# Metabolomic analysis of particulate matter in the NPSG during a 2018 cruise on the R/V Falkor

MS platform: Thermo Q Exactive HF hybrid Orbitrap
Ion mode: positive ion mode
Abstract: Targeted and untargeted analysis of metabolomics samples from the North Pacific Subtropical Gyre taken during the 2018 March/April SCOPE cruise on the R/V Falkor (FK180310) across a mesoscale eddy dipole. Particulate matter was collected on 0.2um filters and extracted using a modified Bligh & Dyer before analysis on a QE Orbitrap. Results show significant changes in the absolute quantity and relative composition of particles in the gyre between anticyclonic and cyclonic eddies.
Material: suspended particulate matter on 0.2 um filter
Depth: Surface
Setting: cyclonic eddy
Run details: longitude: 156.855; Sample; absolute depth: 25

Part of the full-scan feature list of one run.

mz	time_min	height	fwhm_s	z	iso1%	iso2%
874.571	9.30	5.2e4	21	-	-	-
550.563	9.30	5.1e4	31	-	-	-
440.012	9.30	4.9e4	17	-	-	-
422.548	9.30	4.8e4	20	-	-	-
90.061	9.30	4.6e4	43	-	-	-
170.951	9.30	4.5e4	24	-	-	-
420.551	9.31	2.1e5	31	-	-	-
337.051	9.31	1.7e5	35	-	-	-
87.092	9.31	1.7e5	5	-	-	-
557.053	9.31	1.6e5	28	-	-	-
505.048	9.31	1.4e5	35	-	-	-
107.053	9.31	1.4e5	4	-	-	-
110.060	9.31	1.3e5	6	-	-	-
144.113	9.31	1.3e5	5	-	-	-
558.052	9.31	1.0e5	26	-	-	-
134.118	9.31	1.0e5	4	-	-	-
363.553	9.31	7.4e4	31	-	-	-
548.067	9.31	6.7e4	17	-	-	-
140.082	9.31	6.2e4	9	-	-	-
138.103	9.31	5.8e4	7	-	-	-
164.128	9.33	3.4e5	4	-	-	-
73.077	9.33	3.3e5	4	-	-	-
126.103	9.33	1.9e5	5	-	-	-
79.022	9.33	1.9e5	5	-	-	-
109.076	9.33	1.9e5	5	-	-	-
151.087	9.33	1.7e5	4	-	-	-
549.065	9.33	1.5e5	30	-	-	-
171.994	9.33	1.5e5	51	-	-	-
114.103	9.33	1.2e5	5	-	-	-
85.077	9.33	1.2e5	6	-	-	-
99.092	9.33	1.0e5	5	-	-	-
170.140	9.33	8.0e4	4	-	-	-
98.061	9.33	6.3e4	18	-	-	-
76.076	9.33	5.8e4	4	-	-	-
170.129	9.33	4.7e4	4	-	-	-
130.098	9.35	3.3e5	5	-	-	-
418.554	9.35	2.7e5	30	-	-	-
187.108	9.35	2.0e5	6	-	-	-
311.549	9.35	1.8e5	28	-	-	-
128.118	9.35	1.8e5	7	-	-	-
714.566	9.35	1.4e5	25	-	-	-
232.044	9.35	1.4e5	57	-	-	-
112.087	9.35	1.0e5	5	-	-	-
185.981	9.35	1.0e5	56	-	-	-
121.076	9.35	8.3e4	4	-	-	-
554.557	9.35	8.1e4	35	-	-	-
139.098	9.35	5.8e4	5	-	-	-
127.098	9.35	5.6e4	6	-	-	-
180.105	9.35	5.4e4	4	-	-	-
86.072	9.36	1.7e5	6	-	-	-
392.051	9.36	1.4e5	29	-	-	-
234.990	9.36	5.6e4	35	-	-	-
99.532	9.36	5.2e4	15	-	-	-
164.960	9.38	3.9e5	65	-	-	-
153.090	9.38	3.4e5	4	-	-	-
60.058	9.38	3.1e5	6	-	-	-
875.073	9.38	2.4e5	29	1	73	-
111.040	9.38	2.3e5	19	-	-	-
174.988	9.38	2.1e5	65	-	-	-
365.550	9.38	1.6e5	26	-	-	-
552.560	9.38	1.1e5	32	-	-	-
761.028	9.38	8.2e4	29	-	-	-
132.077	9.38	8.0e4	7	-	-	-
367.094	9.38	7.8e4	4	-	-	-
474.553	9.38	7.2e4	17	-	-	-
763.023	9.38	6.4e4	19	-	-	-
83.536	9.38	6.2e4	44	-	-	-
470.559	9.38	5.3e4	9	-	-	-
417.555	9.39	1.8e5	29	-	-	-
182.971	9.39	9.6e4	37	-	-	-
184.968	9.39	9.4e4	54	-	-	-
551.561	9.39	8.2e4	32	-	-	-
367.548	9.39	7.9e4	33	-	-	-
91.543	9.39	7.8e4	28	-	-	-
716.562	9.39	6.3e4	25	-	-	-
221.957	9.39	6.3e4	52	-	-	-
186.971	9.39	6.1e4	25	-	-	-
186.965	9.39	5.2e4	21	-	-	-
83.039	9.39	4.5e4	19	-	-	-
183.984	9.41	2.4e5	58	-	-	-
103.051	9.42	2.3e5	21	-	-	-
76.027	9.42	5.4e4	11	-	-	-
601.019	9.44	8.0e4	24	-	-	-
314.544	9.44	5.9e4	21	-	-	-
100.087	9.44	4.2e4	13	-	-	-
758.031	9.45	5.3e4	22	-	-	-
172.007	9.47	1.5e5	60	-	-	-
181.986	9.48	2.4e5	54	-	-	-
219.960	9.48	1.4e5	35	-	-	-
104.082	9.48	1.0e5	20	-	-	-
167.958	9.48	5.6e4	50	-	-	-
188.968	9.51	5.1e4	23	-	-	-
132.984	9.51	4.8e4	28	-	-	-
207.984	9.53	3.6e5	64	-	-	-
205.987	9.53	2.8e5	58	-	-	-
170.010	9.53	2.0e5	64	-	-	-
176.992	9.53	7.6e4	30	-	-	-
295.929	9.53	7.5e4	13	-	-	-
174.995	9.55	2.1e5	27	-	-	-
128.983	9.55	8.4e4	50	-	-	-
266.914	9.55	7.4e4	22	-	-	-
714.030	9.55	5.2e4	10	-	-	-
74.033	9.55	4.6e4	16	-	-	-
168.954	9.56	1.8e5	49	-	-	-
170.958	9.56	1.8e5	39	-	-	-
133.968	9.56	7.0e4	27	-	-	-
209.987	9.58	3.4e5	47	-	-	-
211.984	9.58	2.0e5	47	-	-	-
162.076	9.58	1.7e5	9	-	-	-
209.981	9.58	1.4e5	54	-	-	-
217.963	9.58	1.0e5	43	-	-	-
263.933	9.58	1.0e5	17	-	-	-
303.903	9.58	7.2e4	19	-	-	-
200.002	9.58	6.8e4	60	-	-	-
115.557	9.58	6.5e4	95	-	-	-
165.961	9.58	6.3e4	54	-	-	-
279.903	9.58	5.2e4	15	-	-	-
158.975	9.58	5.0e4	32	-	-	-
168.961	9.59	2.5e5	59	-	-	-
174.011	9.59	4.6e4	26	-	-	-
347.145	9.61	2.1e5	10	-	-	-
301.906	9.61	1.0e5	15	-	-	-
387.847	9.61	5.6e4	13	-	-	-
268.911	9.61	5.2e4	13	-	-	-
290.930	9.63	2.1e5	35	-	-	-
265.930	9.63	1.6e5	19	-	-	-
267.927	9.63	9.7e4	16	-	-	-
198.965	9.64	2.6e5	13	-	-	-
117.955	9.64	1.7e5	39	-	-	-
277.953	9.64	1.6e5	17	-	-	-
120.066	9.64	1.2e5	24	-	-	-
385.850	9.64	9.4e4	10	-	-	-
383.852	9.64	9.2e4	20	-	-	-
234.929	9.64	8.8e4	12	-	-	-
270.109	9.64	6.7e4	15	-	-	-
254.901	9.64	6.3e4	17	-	-	-
264.917	9.64	6.2e4	16	-	-	-
299.909	9.64	5.7e4	18	-	-	-
200.962	9.66	2.1e5	13	-	-	-
294.885	9.66	1.6e5	11	-	-	-
275.956	9.66	1.5e5	15	-	-	-
252.904	9.66	1.4e5	20	-	-	-
250.907	9.66	1.4e5	15	-	-	-
293.931	9.66	1.4e5	15	-	-	-
236.927	9.66	1.2e5	11	-	-	-
292.888	9.66	1.0e5	11	-	-	-
199.014	9.66	7.8e4	37	-	-	-
279.950	9.66	7.6e4	17	-	-	-
238.924	9.66	5.6e4	15	-	-	-
305.907	9.66	5.0e4	10	-	-	-
202.960	9.66	4.8e4	13	-	-	-
218.960	9.67	1.5e5	7	-	-	-
157.939	9.67	1.2e5	11	-	-	-
296.882	9.67	1.2e5	10	-	-	-
261.984	9.67	9.2e4	7	-	-	-
159.936	9.67	8.9e4	12	-	-	-
232.941	9.67	8.1e4	7	-	-	-
119.988	9.67	6.7e4	25	-	-	-
220.957	9.67	6.3e4	4	-	-	-
102.128	9.67	5.0e4	23	-	-	-
260.953	9.67	4.5e4	4	-	-	-
186.028	9.69	3.2e5	22	-	-	-
257.990	9.69	3.0e5	7	1	22	92
130.086	9.69	2.2e5	59	-	-	-
185.031	9.69	2.2e5	15	-	-	-
145.001	9.69	1.8e5	15	-	-	-
216.963	9.69	1.8e5	7	-	-	-
144.004	9.69	1.6e5	16	-	-	-
217.008	9.69	1.1e5	8	-	-	-
256.988	9.69	9.5e4	7	-	-	-
148.043	9.69	9.0e4	17	-	-	-
234.974	9.69	8.0e4	8	-	-	-
274.954	9.69	7.5e4	4	-	-	-
234.097	9.69	4.6e4	5	-	-	-
99.980	9.70	2.9e5	21	-	-	-
214.975	9.70	2.2e5	5	-	-	-
117.991	9.70	1.8e5	21	-	-	-
242.987	9.70	1.5e5	5	-	-	-
101.977	9.70	1.1e5	23	-	-	-
216.972	9.70	1.1e5	5	-	-	-
202.992	9.70	1.0e5	5	-	-	-
157.971	9.70	9.6e4	5	-	-	-
244.984	9.70	9.4e4	6	-	-	-
180.999	9.70	8.3e4	14	-	-	-
286.977	9.70	8.2e4	5	-	-	-
258.985	9.70	6.8e4	4	-	-	-
219.005	9.70	6.4e4	8	-	-	-
80.948	9.70	5.9e4	8	-	-	-
129.066	9.70	5.7e4	21	-	-	-
158.081	9.70	5.5e4	15	-	-	-
202.041	9.70	4.6e4	7	-	-	-
139.972	9.72	1.5e5	6	-	-	-
250.129	9.72	1.0e5	86	-	-	-
210.076	9.72	8.4e4	13	-	-	-
197.096	9.72	7.5e4	13	-	-	-
214.108	9.72	6.6e4	25	-	-	-
110.072	9.73	2.1e5	45	-	-	-
132.066	9.73	8.7e4	22	-	-	-
194.078	9.73	8.3e4	11	-	-	-
195.069	9.73	7.6e4	9	-	-	-
